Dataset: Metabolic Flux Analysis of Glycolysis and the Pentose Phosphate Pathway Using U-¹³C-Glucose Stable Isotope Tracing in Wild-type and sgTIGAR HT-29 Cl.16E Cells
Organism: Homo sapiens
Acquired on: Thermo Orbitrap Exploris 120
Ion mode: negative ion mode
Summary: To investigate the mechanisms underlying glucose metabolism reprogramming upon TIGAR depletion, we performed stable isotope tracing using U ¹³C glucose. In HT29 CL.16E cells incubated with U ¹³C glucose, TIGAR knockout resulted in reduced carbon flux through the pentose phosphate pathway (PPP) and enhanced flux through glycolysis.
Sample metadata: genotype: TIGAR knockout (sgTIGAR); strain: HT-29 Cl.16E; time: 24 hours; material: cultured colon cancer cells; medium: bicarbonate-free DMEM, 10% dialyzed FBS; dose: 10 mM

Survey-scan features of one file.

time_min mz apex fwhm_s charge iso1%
0.42 326.2701 2.1e5 4 - -
0.42 765.6099 2.1e5 2 - -
0.42 342.2471 1.9e6 3 1 32
0.42 195.1391 1.8e6 2 1 10
0.42 803.5989 1.5e6 5 - -
0.42 788.5445 1.3e6 5 - -
0.42 239.1288 1.2e6 2 - -
0.42 225.1860 9.4e5 2 - -
0.42 792.5589 9.3e5 5 - -
0.42 295.2280 9.1e5 3 1 16
0.42 714.5080 7.3e5 4 - -
0.42 762.5293 6.5e5 5 1 45
0.42 765.5424 5.3e5 2 - -
0.42 847.6804 5.3e5 5 - -
0.42 792.6320 4.8e5 4 - -
0.42 319.2279 4.5e5 3 - -
0.42 343.2278 4.4e5 2 - -
0.42 234.9837 3.9e5 1 - -
0.42 799.5849 3.8e5 1 - -
0.42 223.1340 3.6e5 2 - -
0.42 343.2816 3.5e5 3 - -
0.42 672.4971 3.4e5 2 - -
0.42 772.5628 2.9e5 2 - -
0.42 767.5432 2.9e5 2 - -
0.42 285.2435 2.7e5 4 - -
0.42 763.6036 2.5e5 2 - -
0.42 853.7055 2.3e5 4 - -
0.42 814.6376 2.3e5 2 - -
0.42 686.4767 2.3e5 3 - -
0.43 819.6550 1.1e6 5 1 68
0.43 144.0455 9.6e5 1 - -
0.43 135.0452 9.5e5 2 - -
0.43 151.0401 7.0e5 1 - -
0.43 817.6471 6.7e5 5 - -
0.43 314.2160 4.5e5 4 - -
0.43 362.2912 4.2e5 2 - -
0.43 237.2263 3.8e5 2 - -
0.43 743.5426 3.2e5 2 - -
0.43 195.0663 3.0e5 2 - -
0.43 239.2330 2.9e5 2 - -
0.43 293.2123 2.8e5 4 - -
0.43 349.1445 6.0e5 5 - -
0.43 207.1390 3.3e5 3 - -
0.43 388.2705 2.9e5 4 - -
0.43 537.3645 2.5e5 2 - -
0.43 373.1443 2.5e5 2 - -
0.43 351.1237 2.1e5 2 - -
0.44 224.0564 1.0e6 2 - -
0.44 789.6203 5.7e5 4 1 64
0.44 715.5112 3.8e5 4 1 50
0.44 209.2039 3.1e5 2 - -
0.44 255.1967 3.0e5 3 - -
0.44 281.1734 3.0e5 1 - -
0.44 285.1344 2.7e5 3 - -
0.44 776.5451 2.5e5 2 - -
0.44 248.9733 5.9e5 3 - -
0.44 197.1547 5.5e5 5 - -
0.44 94.0047 4.1e5 1 - -
0.44 317.2122 2.4e5 3 - -
0.44 311.2228 5.1e5 4 1 22
0.45 185.1547 1.6e6 2 1 11
0.45 257.2122 2.0e5 3 - -
0.46 328.1191 3.2e5 2 - -
0.46 84.9906 3.1e5 1 - -
0.46 241.1809 2.9e5 2 - -
0.46 183.1390 2.7e5 5 - -
0.46 167.0615 2.6e5 1 - -
0.46 224.1656 2.1e5 1 - -
0.46 277.1445 9.6e5 2 1 20
0.46 230.9969 8.9e5 2 - -
0.46 249.1496 5.3e5 2 - -
0.47 182.0095 3.1e5 1 - -
0.47 183.0047 1.4e6 1 - -
0.47 251.1653 9.1e5 2 1 19
0.47 733.5507 2.4e5 5 - -
0.48 241.0731 1.5e6 2 1 14
0.48 93.0094 1.0e6 1 - -
0.48 759.5660 5.1e5 5 1 47
0.48 253.1234 3.8e5 2 - -
0.48 371.0595 2.5e5 2 - -
0.48 227.1653 2.3e5 4 - -
0.48 273.1708 2.2e5 2 - -
0.48 283.1342 2.0e5 3 - -
0.48 141.0170 1.7e6 6 - -
0.48 162.9824 1.2e6 1 - -
0.48 608.3570 8.8e5 5 1 33
0.48 313.2385 3.8e5 6 1 21
0.48 255.1238 2.3e5 3 - -
0.49 295.1340 6.8e5 3 1 23
0.49 315.2541 2.7e5 4 - -
0.49 220.1468 2.4e5 2 - -
0.49 582.3422 2.2e5 6 - -
0.49 221.1547 1.1e6 2 1 14
0.49 273.1272 9.4e5 5 2 25
0.49 761.5817 6.4e5 6 1 45
0.49 309.1706 4.0e5 4 1 22
0.49 135.0451 4.0e5 2 - -
0.49 378.1533 2.6e5 2 1 32
0.49 375.1788 2.4e5 2 - -
0.49 469.3647 2.3e5 4 1 31
0.49 283.1915 3.7e5 4 1 18
0.49 169.1234 3.2e5 2 - -
0.49 243.1966 2.4e5 3 - -
0.50 239.1263 9.4e5 1 1 11
0.50 225.0076 3.4e5 2 - -
0.50 85.9996 2.4e5 58 - -
0.50 98.9491 2.1e5 2 - -
0.50 580.3258 6.6e5 5 - -
0.51 414.2133 5.1e5 3 1 23
0.51 558.3031 3.2e5 5 - -
0.51 281.1759 2.0e5 3 - -
0.51 213.1496 4.2e5 3 - -
0.51 237.1860 3.1e5 2 - -
0.51 281.1184 2.0e5 2 - -
0.52 555.2822 3.5e5 4 - -
0.52 581.3292 2.0e5 5 - -
0.52 172.0404 4.5e5 1 - -
0.52 554.2896 3.9e5 5 - -
0.53 556.2865 6.3e5 4 - -
0.53 225.1496 2.9e5 4 - -
0.53 72.9931 2.6e5 2 - -
0.53 530.2900 2.5e5 5 - -
0.53 269.1395 1.2e6 2 1 20
0.53 203.0020 2.7e5 1 - -
0.53 297.1133 2.4e5 2 - -
0.54 528.2734 1.7e6 4 1 26
0.54 552.2733 1.1e6 4 1 38
0.54 270.2075 3.3e5 2 - -
0.54 153.8686 2.7e5 4 - -
0.54 273.1343 2.5e5 2 - -
0.54 226.0180 2.4e5 1 - -
0.54 225.1107 2.4e5 1 - -
0.54 506.2888 1.2e6 4 1 26
0.54 134.8947 7.4e5 4 - -
0.54 532.2868 5.6e5 4 1 27
0.54 786.5296 4.7e5 3 - -
0.54 129.0558 4.3e5 2 - -
0.54 760.5147 4.3e5 2 - -
0.54 285.2072 4.0e5 3 - -
0.54 850.5775 2.8e5 2 1 60
0.54 300.0878 2.6e5 1 - -
0.54 136.8917 2.4e5 4 - -
0.54 510.3023 2.0e5 4 - -
0.54 526.2576 1.8e6 3 1 27
0.54 297.1344 6.3e5 2 1 16
0.54 835.5348 6.2e5 2 1 71
0.54 492.3461 5.5e5 4 1 29
0.54 628.3625 5.5e5 2 1 36
0.54 506.3252 5.4e5 2 1 25
0.54 538.3516 5.0e5 3 1 30
0.54 787.5332 4.1e5 3 - -
0.54 789.5399 4.0e5 3 1 49
0.54 852.5851 4.0e5 2 1 41
0.54 758.4978 3.9e5 2 1 76
0.54 761.5115 3.6e5 2 - -
0.54 215.1652 3.2e5 1 - -
0.54 504.2734 3.2e5 3 - -
0.54 864.5591 3.1e5 2 1 48
0.54 199.1340 2.9e5 2 - -
0.54 838.5436 2.7e5 2 1 51
0.54 807.5033 2.7e5 2 1 48
0.54 583.3361 2.6e5 2 - -
0.54 509.2885 2.2e5 2 - -
0.54 763.5236 2.2e5 2 - -
0.54 267.1027 2.1e5 1 - -
0.54 367.1550 2.0e5 2 - -
0.55 583.3711 1.6e6 2 1 35
0.55 582.3791 1.4e6 2 - -
0.55 557.3567 1.1e6 2 1 26
0.55 571.4044 1.0e6 2 1 30
0.55 478.2576 9.8e5 2 1 19
0.55 626.3463 6.2e5 2 1 38
0.55 602.3466 5.8e5 2 1 30
0.55 329.2334 5.5e5 3 1 22
0.55 566.3836 5.0e5 4 - -
0.55 570.4008 4.6e5 2 - -
0.55 568.3956 4.2e5 2 - -
0.55 198.0772 4.0e5 1 - -
0.55 335.1476 4.0e5 1 - -
0.55 531.2837 3.6e5 4 - -
0.55 563.3466 3.4e5 2 - -
0.55 604.3627 3.3e5 2 - -
0.55 287.2228 3.3e5 2 - -
0.55 567.3897 3.2e5 2 - -
0.55 537.3311 3.0e5 2 - -
0.55 824.5605 2.9e5 2 1 40
0.55 559.4308 2.8e5 2 - -
0.55 854.5969 2.8e5 2 1 40
0.55 599.4248 2.8e5 2 - -
0.55 662.3653 2.6e5 2 1 30
0.55 256.1918 2.5e5 2 - -
0.55 529.2670 2.5e5 3 - -
0.55 566.3457 2.4e5 2 - -
0.55 597.4186 2.3e5 2 - -
0.55 515.3088 2.3e5 2 - -
0.55 600.3307 2.2e5 2 - -
0.55 810.5121 2.1e5 2 - -
0.55 450.2991 2.1e5 2 - -
0.55 557.3207 2.1e5 2 - -
0.55 838.6068 2.0e5 2 - -
